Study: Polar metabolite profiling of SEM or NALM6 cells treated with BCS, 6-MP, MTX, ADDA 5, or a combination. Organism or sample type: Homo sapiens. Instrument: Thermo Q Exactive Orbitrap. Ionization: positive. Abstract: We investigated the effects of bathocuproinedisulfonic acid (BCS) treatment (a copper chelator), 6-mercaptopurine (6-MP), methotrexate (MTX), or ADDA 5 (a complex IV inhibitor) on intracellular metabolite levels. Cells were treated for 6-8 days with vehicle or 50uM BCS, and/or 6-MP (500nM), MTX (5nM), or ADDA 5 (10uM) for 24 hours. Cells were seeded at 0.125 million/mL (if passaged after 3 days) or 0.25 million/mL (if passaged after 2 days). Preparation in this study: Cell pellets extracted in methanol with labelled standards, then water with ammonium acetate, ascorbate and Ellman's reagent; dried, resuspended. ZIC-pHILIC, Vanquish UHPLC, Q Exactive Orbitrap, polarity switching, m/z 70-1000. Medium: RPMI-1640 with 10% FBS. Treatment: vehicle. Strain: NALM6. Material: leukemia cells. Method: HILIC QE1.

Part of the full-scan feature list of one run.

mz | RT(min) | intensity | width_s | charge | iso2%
323.087 | 4.88 | 3.3e5 | 8 | - | -
385.087 | 4.88 | 2.6e5 | 14 | - | -
199.983 | 4.88 | 2.5e5 | 21 | - | -
385.069 | 4.88 | 2.4e5 | 62 | - | -
384.085 | 4.88 | 2.3e5 | 8 | - | -
227.066 | 4.88 | 2.1e5 | 16 | - | -
591.084 | 4.88 | 2.1e5 | 11 | - | -
215.066 | 4.88 | 2.0e5 | 19 | - | -
561.073 | 4.88 | 2.0e5 | 18 | - | -
369.092 | 4.88 | 1.9e5 | 22 | - | -
453.161 | 4.88 | 1.9e5 | 18 | - | -
200.055 | 4.88 | 1.8e5 | 21 | - | -
240.050 | 4.88 | 1.3e5 | 10 | - | -
430.000 | 4.88 | 1.2e5 | 37 | - | -
151.086 | 4.88 | 9.9e4 | 18 | - | -
381.990 | 4.88 | 8.9e4 | 13 | - | -
144.982 | 4.91 | 8.0e5 | 24 | - | -
356.108 | 4.91 | 5.5e5 | 14 | - | -
301.048 | 4.91 | 5.4e5 | 19 | - | -
316.066 | 4.91 | 3.0e5 | 13 | - | -
233.113 | 4.91 | 2.2e5 | 18 | - | -
217.097 | 4.91 | 2.2e5 | 30 | - | -
188.091 | 4.91 | 1.7e5 | 32 | - | -
228.134 | 4.91 | 1.7e5 | 22 | - | -
254.065 | 4.91 | 8.4e4 | 13 | - | -
124.050 | 4.94 | 4.9e5 | 11 | - | -
72.068 | 4.94 | 4.4e5 | 8 | - | -
139.074 | 4.94 | 4.2e5 | 10 | - | -
229.081 | 4.94 | 3.8e5 | 22 | - | -
124.076 | 4.94 | 3.1e5 | 10 | - | -
285.107 | 4.94 | 1.8e5 | 43 | - | -
97.076 | 4.94 | 1.4e5 | 10 | - | -
98.073 | 4.94 | 1.0e5 | 10 | - | -
140.082 | 4.96 | 8.1e5 | 10 | - | -
325.103 | 4.96 | 1.4e5 | 29 | - | -
200.103 | 4.96 | 1.4e5 | 40 | - | -
209.055 | 4.96 | 1.4e5 | 38 | - | -
299.087 | 4.96 | 1.2e5 | 14 | - | -
164.092 | 4.96 | 1.1e5 | 11 | - | -
247.093 | 4.96 | 1.1e5 | 25 | - | -
196.006 | 4.96 | 8.9e4 | 66 | - | -
130.159 | 4.99 | 7.7e5 | 18 | - | -
460.041 | 4.99 | 5.4e5 | 8 | - | -
299.123 | 4.99 | 3.9e5 | 22 | - | -
319.020 | 4.99 | 3.9e5 | 18 | - | -
361.124 | 4.99 | 3.6e5 | 22 | - | -
85.076 | 4.99 | 3.3e5 | 11 | - | -
445.108 | 4.99 | 3.3e5 | 14 | - | -
187.071 | 4.99 | 2.9e5 | 26 | - | -
207.076 | 4.99 | 2.6e5 | 14 | - | -
190.071 | 4.99 | 2.5e5 | 29 | - | -
112.087 | 4.99 | 2.5e5 | 13 | - | -
396.199 | 4.99 | 2.4e5 | 66 | - | -
103.086 | 4.99 | 1.9e5 | 10 | - | -
290.086 | 4.99 | 1.6e5 | 72 | - | -
548.228 | 4.99 | 1.6e5 | 67 | - | -
154.097 | 4.99 | 1.4e5 | 116 | - | -
89.071 | 4.99 | 1.3e5 | 48 | - | -
399.103 | 4.99 | 1.3e5 | 62 | - | -
117.066 | 4.99 | 1.2e5 | 43 | - | -
124.063 | 4.99 | 1.2e5 | 8 | - | -
437.080 | 4.99 | 1.2e5 | 16 | - | -
110.071 | 4.99 | 1.2e5 | 8 | - | -
326.106 | 4.99 | 1.2e5 | 10 | - | -
254.084 | 4.99 | 1.1e5 | 22 | - | -
292.113 | 4.99 | 1.0e5 | 69 | - | -
788.615 | 5.02 | 7.9e5 | 21 | 1 | -
140.034 | 5.02 | 6.6e5 | 16 | - | -
227.102 | 5.02 | 6.1e5 | 16 | - | -
787.603 | 5.02 | 6.1e5 | 11 | - | -
220.081 | 5.02 | 5.9e5 | 64 | - | -
732.553 | 5.02 | 5.7e5 | 21 | - | -
746.604 | 5.02 | 3.9e5 | 29 | 1 | -
281.139 | 5.02 | 3.9e5 | 77 | - | -
758.569 | 5.02 | 3.3e5 | 13 | - | -
358.367 | 5.02 | 3.3e5 | 69 | - | -
245.113 | 5.02 | 3.1e5 | 16 | - | -
768.552 | 5.02 | 2.7e5 | 11 | - | -
219.057 | 5.02 | 2.7e5 | 21 | - | -
239.139 | 5.02 | 2.6e5 | 26 | - | -
244.093 | 5.02 | 2.5e5 | 22 | - | -
277.103 | 5.02 | 2.4e5 | 16 | - | -
322.093 | 5.02 | 2.4e5 | 6 | - | -
812.613 | 5.02 | 2.4e5 | 14 | 1 | -
445.177 | 5.02 | 2.1e5 | 32 | - | -
280.100 | 5.02 | 1.9e5 | 24 | - | -
744.589 | 5.02 | 1.9e5 | 24 | - | -
338.157 | 5.02 | 1.7e5 | 54 | - | -
526.021 | 5.02 | 1.6e5 | 10 | - | -
784.583 | 5.02 | 1.6e5 | 37 | - | -
350.080 | 5.02 | 1.5e5 | 27 | - | -
808.583 | 5.02 | 1.5e5 | 24 | - | -
371.000 | 5.02 | 1.5e5 | 19 | - | -
522.251 | 5.02 | 1.4e5 | 59 | - | -
720.588 | 5.02 | 1.3e5 | 26 | - | -
356.167 | 5.02 | 1.3e5 | 66 | - | -
394.070 | 5.02 | 1.3e5 | 19 | - | -
200.164 | 5.02 | 1.3e5 | 21 | - | -
345.129 | 5.02 | 1.2e5 | 11 | - | -
196.108 | 5.02 | 1.2e5 | 24 | - | -
